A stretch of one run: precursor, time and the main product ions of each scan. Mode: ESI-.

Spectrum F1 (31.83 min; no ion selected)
strong (>30%): 713.3000 733.5000 744.7000 752.6000 795.5000 812.0000 822.1000 828.4000 842.1000 910.5000

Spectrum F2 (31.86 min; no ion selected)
strong (>30%): 721.4000 727.9000 737.8000 758.0000 764.5000 780.7000 787.1000 826.4000 852.8000 908.6000

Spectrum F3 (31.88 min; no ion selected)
strong (>30%): 706.8000 745.7000 762.1000 768.7000 789.0000 803.0000 811.6000 865.5000 877.3000 893.7000

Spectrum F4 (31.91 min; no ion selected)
strong (>30%): 711.1000 727.4000 731.9000 751.3000 753.9000 803.2000 829.5000 885.4000 901.9000 918.2000

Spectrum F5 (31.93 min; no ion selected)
strong (>30%): 705.2000 763.0000 769.2000 788.4000 794.8000 801.2000 811.3000 844.1000 854.2000 897.2000

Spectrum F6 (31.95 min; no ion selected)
strong (>30%): 729.7000 730.9000 785.8000 786.4000 833.1000 835.8000 846.1000 878.7000 885.0000 891.4000

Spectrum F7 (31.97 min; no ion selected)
strong (>30%): 712.2000 745.1000 755.2000 761.6000 808.3000 827.3000 843.7000 853.7000 860.0000 886.9000

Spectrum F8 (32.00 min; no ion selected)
strong (>30%): 703.9000 763.5000 770.8000 783.5000 802.6000 812.6000 861.9000 892.2000 895.1000 911.4000

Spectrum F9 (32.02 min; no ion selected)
strong (>30%): 748.6000 755.2000 761.3000 777.7000 820.7000 863.7000 870.1000 873.7000 886.6000 899.2000

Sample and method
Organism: Homo sapiens
This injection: material: mammary epithelial stem-like cells; strain: hMEC FL2; method: NL87 scan
Project: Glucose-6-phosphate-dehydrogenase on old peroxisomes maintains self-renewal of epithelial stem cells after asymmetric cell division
